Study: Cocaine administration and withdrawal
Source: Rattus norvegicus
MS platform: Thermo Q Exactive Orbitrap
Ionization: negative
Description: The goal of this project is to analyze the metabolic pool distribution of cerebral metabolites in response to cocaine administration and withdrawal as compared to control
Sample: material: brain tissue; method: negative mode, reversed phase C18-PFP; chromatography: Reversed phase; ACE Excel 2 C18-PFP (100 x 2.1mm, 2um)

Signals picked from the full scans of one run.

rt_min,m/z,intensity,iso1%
0.56,205.0,4.1e4,9
0.59,147.0,1.8e6,5
0.59,129.0,2.8e5,7
0.59,133.0,2.8e5,4
0.59,259.0,1.5e5,13
0.59,356.9,1.5e5,10
0.59,115.0,1.1e5,5
0.59,440.7,1.1e5,14
0.59,103.1,7.8e4,-
0.59,101.1,4.6e4,-
0.60,96.9,9.8e5,0
0.60,171.0,6.9e5,4
0.60,292.9,6.7e5,-
0.60,268.9,6.0e5,4
0.60,366.8,5.4e5,4
0.60,464.5,1.5e5,6
0.60,343.0,1.5e5,-
0.60,117.0,1.1e5,7
0.60,87.0,1.1e5,-
0.60,454.7,9.6e4,-
0.60,244.9,7.9e4,-
0.60,488.5,7.8e4,-
0.60,495.7,7.4e4,19
0.60,472.0,6.3e4,-
0.60,177.0,6.1e4,-
0.60,562.5,4.9e4,-
0.60,300.1,1.9e5,12
0.60,397.9,1.8e5,-
0.60,174.1,7.5e4,-
0.60,531.8,4.9e4,-
0.60,161.1,4.6e4,-
0.61,430.9,1.1e5,-
0.61,188.1,6.4e4,-
0.61,504.8,5.6e4,20
0.61,528.6,5.4e4,-
0.61,386.9,4.7e4,-
0.62,146.0,2.3e6,-
0.62,243.9,3.4e5,-
0.62,258.1,2.0e5,-
0.62,132.0,2.0e5,-
0.62,140.0,1.4e5,5
0.62,238.0,1.1e5,-
0.62,289.1,8.2e4,31
0.62,128.0,7.7e4,-
0.62,426.9,4.5e4,-
0.62,475.8,4.3e4,-
0.62,241.1,4.0e4,-
0.62,333.1,2.2e6,11
0.62,102.0,1.4e5,-
0.62,218.0,7.8e4,-
0.62,399.1,7.3e4,28
0.62,329.0,6.8e4,-
0.62,286.9,5.1e4,-
0.62,308.1,4.9e4,-
0.62,666.7,3.9e4,-
0.63,195.0,2.7e6,6
0.63,165.0,3.4e5,-
0.63,390.9,2.9e5,13
0.63,361.0,7.4e4,14
0.64,135.1,1.7e5,-
0.64,315.1,4.1e4,-
0.65,124.0,4.6e5,5
0.65,104.0,2.0e5,-
0.65,267.0,8.3e4,-
0.65,236.1,8.0e4,-
0.65,201.0,5.4e4,-
0.65,228.9,5.1e4,-
0.65,251.0,4.7e4,-
0.65,329.8,4.3e4,-
0.65,335.9,4.2e4,-
0.65,208.0,4.2e4,-
0.65,457.8,4.1e4,39
0.65,224.0,4.0e4,-
0.65,183.0,4.0e4,-
0.66,89.0,1.8e6,3
0.66,214.0,6.8e5,10
0.66,88.0,4.6e5,-
0.66,145.1,2.3e5,-
0.66,245.0,1.6e5,13
0.66,311.0,6.1e4,28
0.66,266.3,4.6e4,-
0.66,188.1,4.5e4,-
0.66,388.8,4.2e4,-
0.66,118.0,6.4e5,-
0.66,291.2,6.3e4,-
0.66,284.0,5.4e4,-
0.67,305.1,2.7e5,26
0.67,268.0,1.2e5,-
0.67,269.1,8.5e4,-
0.67,304.0,7.0e4,-
0.67,276.2,6.5e4,-
0.67,275.1,5.9e4,-
0.67,400.9,5.4e4,40
0.68,366.1,3.8e5,28
0.68,298.1,3.3e5,14
0.68,184.1,8.9e4,-
0.68,117.0,7.6e4,-
0.68,286.1,7.2e4,-
0.68,393.9,6.8e4,-
0.68,318.1,6.2e4,-
0.68,279.0,5.8e4,-
0.68,260.9,5.4e4,25
0.68,105.1,4.5e4,-
0.68,285.0,4.4e4,-
0.68,280.1,4.0e4,-
0.68,179.0,2.3e6,7
0.68,186.0,8.7e5,8
0.68,366.0,4.9e5,21
0.68,185.1,3.7e5,-
0.68,358.9,3.0e5,25
0.68,325.1,2.2e5,17
0.68,119.0,2.2e5,10
0.68,373.1,2.0e5,28
0.68,161.0,1.9e5,7
0.68,332.2,1.7e5,-
0.68,101.0,1.5e5,15
0.68,365.2,1.5e5,-
0.68,113.0,1.4e5,-
0.68,404.0,1.1e5,35
0.68,372.2,9.4e4,-
0.68,397.0,7.6e4,29
0.68,143.0,7.5e4,-
0.68,93.1,6.6e4,-
0.68,232.1,6.6e4,-
0.68,403.0,6.2e4,-
0.68,364.3,5.9e4,-
0.68,225.0,5.8e4,-
0.68,388.1,5.4e4,-
0.68,263.0,5.4e4,-
0.68,331.0,4.8e4,-
0.68,149.1,4.7e4,-
0.68,270.0,4.1e4,-
0.69,381.0,6.3e4,40
0.69,250.1,6.0e4,-
0.69,435.8,4.2e4,-
0.70,344.0,3.6e5,16
0.70,164.1,3.1e5,17
0.70,351.0,2.2e5,21
0.70,87.0,1.6e5,-
0.70,353.1,8.7e4,-
0.71,155.0,5.3e5,8
0.71,173.1,4.6e5,8
0.71,128.0,3.6e5,-
0.71,308.1,1.7e5,21
0.71,376.1,1.2e5,-
0.71,315.2,1.1e5,14
0.71,347.1,1.0e5,-
0.71,385.1,4.6e4,-
0.71,357.1,6.2e4,-
0.71,689.0,4.7e4,-
0.72,167.0,4.9e6,6
0.72,502.5,9.5e4,-
0.72,844.3,4.7e4,-
0.72,335.0,1.8e6,15
0.72,670.0,4.5e4,-
0.73,91.0,2.6e6,3
0.73,135.0,5.1e5,5
0.73,154.0,5.0e5,-
0.73,509.0,4.5e5,16
0.73,515.1,1.2e5,26
0.73,321.9,6.7e4,-
0.73,779.7,6.7e4,26
0.73,183.0,6.6e4,-
0.73,773.8,5.7e4,33
0.73,772.9,4.7e4,-
0.73,947.8,4.4e4,-
0.74,438.0,5.1e4,42
0.74,598.9,4.6e4,31
0.74,870.0,4.6e4,46
0.74,280.9,4.2e4,-
0.75,341.0,6.9e5,15
0.75,683.0,4.4e5,24
0.75,496.1,2.7e5,24
0.75,161.1,1.8e5,10
0.75,612.0,1.3e5,28
0.75,953.9,1.1e5,39
0.75,221.1,5.7e4,-
0.75,323.1,4.0e4,-
0.75,114.0,5.7e5,6
0.75,785.9,1.2e5,36
0.75,889.1,8.6e4,30
0.75,386.9,6.3e4,-
0.75,207.8,5.0e4,-
0.75,456.0,4.4e4,-
0.75,443.9,4.2e4,-
0.76,375.0,7.5e4,-
0.77,166.1,6.1e4,-
0.78,606.0,5.2e4,20
0.80,502.4,6.1e4,-
0.80,507.0,8.5e4,24
0.80,408.0,4.4e4,25
0.81,253.1,9.3e5,10
0.81,427.0,9.5e4,16
0.82,173.1,1.2e5,-
0.83,677.1,9.0e4,30
0.84,503.0,9.7e5,20
0.84,549.0,5.2e4,29
0.86,389.1,1.1e5,18
0.87,196.1,5.4e4,-
0.88,116.0,5.5e5,7
0.90,179.0,1.8e5,8
0.92,151.0,5.7e5,9
0.92,304.1,1.2e5,12
0.92,235.0,4.6e4,-
0.93,817.0,5.6e4,25
0.94,665.0,5.2e5,26
0.94,382.2,2.7e5,18
0.97,415.2,8.2e4,18
0.97,196.0,4.3e4,-
0.98,190.1,5.4e4,9
1.01,160.0,4.1e4,-
1.01,665.1,4.3e5,25
1.01,283.1,8.9e4,11
1.02,201.1,4.9e4,11
1.03,226.1,4.9e4,19
1.03,305.1,4.4e4,14
1.04,363.0,5.8e4,19
1.05,181.0,1.4e5,7
1.05,243.0,6.4e4,10
1.05,111.0,5.9e4,-
1.05,366.1,4.1e4,24
1.07,192.0,1.3e5,11
1.08,151.0,6.1e5,8
1.09,148.0,2.1e5,7
1.09,979.1,1.2e5,44
1.10,349.2,8.5e4,17
1.10,976.0,8.1e4,38
1.10,357.1,4.4e4,17
1.13,755.1,2.0e5,27
1.13,377.2,6.9e4,6
1.13,122.0,5.8e4,10
1.15,827.1,9.6e5,31
1.15,183.0,8.7e4,-
1.15,165.0,3.9e4,10
1.18,299.1,4.3e4,12
1.20,346.1,4.1e4,13
1.24,135.0,6.3e4,8
1.24,963.0,4.4e4,42
1.25,168.0,7.8e4,12
1.29,494.3,4.9e4,-
1.30,989.2,1.5e6,40
1.31,223.0,5.7e4,13
1.32,242.1,1.6e5,11
1.35,575.2,4.7e4,14
1.38,737.2,1.0e5,12
1.38,236.0,9.7e4,12
1.39,130.0,6.7e5,8
1.39,818.3,4.1e5,30
1.39,899.4,3.9e5,31
1.39,818.5,3.7e5,33
1.40,278.1,2.9e5,13
1.40,557.0,1.8e5,24
1.41,980.4,3.0e5,32
1.41,318.0,1.5e5,17
1.42,521.9,2.1e5,22
1.43,111.0,3.8e5,-
1.43,344.1,4.6e4,17
1.44,243.0,1.2e6,11
1.44,133.1,8.8e5,7
1.44,486.9,4.5e5,24
1.44,393.1,1.1e5,14
1.44,377.1,6.7e4,18
1.44,386.2,4.2e4,26
1.44,374.0,8.7e4,19
1.45,130.1,1.1e6,6
1.45,553.9,6.6e4,-
1.45,462.0,5.7e4,30
1.45,179.0,4.3e4,8
1.46,310.1,6.7e4,15
1.46,218.1,1.7e6,11
1.46,437.1,4.8e5,19
1.47,476.1,4.2e4,30
1.48,257.1,6.5e4,11
1.49,384.1,8.9e4,20
1.49,204.0,7.2e4,11
1.49,501.2,4.5e4,25
1.50,247.1,7.2e4,14
1.51,443.2,2.8e5,24
1.52,314.1,8.0e4,18
1.53,216.0,4.2e4,12
1.56,405.2,2.6e5,17
1.56,811.1,4.3e4,42
1.56,673.1,1.4e5,-
1.57,267.1,2.6e6,12
1.57,534.9,4.1e5,22
1.57,802.8,2.8e5,38
1.57,135.1,4.9e4,13
1.58,275.1,1.2e5,15
1.59,429.1,1.0e5,22
1.59,697.0,8.5e4,34
1.59,283.1,1.6e5,16
1.60,380.2,1.3e5,17
1.62,282.1,7.8e5,-
1.62,412.1,9.7e4,22
1.62,565.0,7.2e4,28
1.62,694.9,3.9e4,31
1.62,170.0,8.0e4,15
1.62,203.0,6.9e4,12
1.62,848.0,5.1e4,52
1.66,344.0,5.7e4,22
1.68,274.1,9.4e4,14
1.69,210.1,1.5e5,10
1.69,933.4,5.1e4,37
1.69,157.1,4.6e4,-
1.69,176.1,6.0e4,12
1.72,369.2,1.2e5,17
1.72,314.1,6.2e4,19
1.76,416.2,9.9e4,19
1.77,279.1,6.5e4,23
1.78,208.1,5.3e4,9
1.78,426.2,5.3e4,25
1.78,267.1,4.6e4,20
1.81,369.2,1.5e5,17
1.82,585.0,6.9e5,27
1.82,292.1,5.7e5,14
1.82,207.1,8.5e4,-
1.83,281.2,5.8e4,12
1.85,233.0,3.3e5,10
1.85,243.1,5.3e4,15
1.86,296.1,1.2e5,14
1.86,364.1,8.0e4,22
1.89,411.1,6.0e4,18
1.91,453.3,4.6e4,-
1.92,220.1,5.4e4,13
1.93,249.1,6.3e4,15
1.93,172.1,9.4e5,10
1.94,188.1,2.3e5,9
1.94,549.2,1.3e5,25
1.94,171.3,8.4e4,-
1.96,368.2,5.1e4,-
1.96,164.0,1.5e6,11
1.96,274.0,3.7e5,15
1.96,328.9,8.2e4,19
1.96,683.1,6.1e4,42
1.97,434.1,8.5e4,22
1.98,217.0,1.2e5,10
1.99,266.0,5.5e4,15
2.02,345.1,7.7e4,20
2.05,416.1,4.8e4,27
2.07,518.3,2.6e5,22
2.07,258.0,1.4e5,11
2.07,235.1,6.1e4,14
2.08,777.1,4.0e4,62
2.12,363.1,4.0e4,24
2.13,188.0,4.5e5,13
2.13,326.1,2.9e5,19
2.13,515.0,1.5e5,25
2.13,653.0,6.8e4,29
2.13,144.1,5.8e4,11
2.14,518.2,1.0e5,23
2.15,683.0,1.4e5,27
2.15,875.0,9.5e4,31
2.16,356.2,2.6e6,15
2.16,712.9,1.4e6,36
2.16,712.2,1.9e5,-
2.16,194.2,5.4e4,13
2.17,564.9,6.4e5,29
2.17,722.0,1.9e5,36
2.17,564.1,1.5e5,-
2.17,395.3,4.9e4,37
2.18,208.1,2.9e6,13
2.18,417.1,7.2e5,28
2.18,207.1,2.6e5,-
2.18,416.3,2.5e5,-
2.18,560.9,9.9e4,38
2.18,648.4,7.2e4,57
2.18,575.0,6.4e4,32
2.18,439.2,4.8e4,25
2.18,365.1,3.5e5,20
2.19,412.1,3.3e5,33
2.19,568.9,6.8e4,-
2.19,549.2,6.0e4,45
2.19,569.9,4.2e4,44
2.20,544.1,2.4e5,30
2.20,272.1,9.5e4,18
2.20,411.4,8.0e4,-
2.20,551.2,6.2e4,51
2.20,203.1,2.7e6,18
2.20,407.0,9.8e5,21
2.20,427.2,1.5e5,19
2.20,633.3,1.1e5,53
2.20,429.2,9.3e4,30
2.20,839.2,5.3e4,63
2.20,518.3,4.1e4,-
2.21,222.1,5.2e4,20
2.22,241.2,7.3e4,13
2.25,356.2,3.2e5,19
2.25,712.9,6.5e4,44
2.29,249.1,2.4e5,12
2.29,499.0,5.5e4,30
2.30,176.0,4.6e4,12
2.32,194.0,5.3e5,11
2.38,122.0,4.5e4,-
2.39,389.2,5.1e4,16
2.42,269.1,5.0e4,15
2.46,224.0,9.3e4,-
2.46,231.1,6.9e4,13
2.47,261.1,6.2e4,19
2.53,202.1,7.9e4,13
2.59,309.0,4.9e4,22
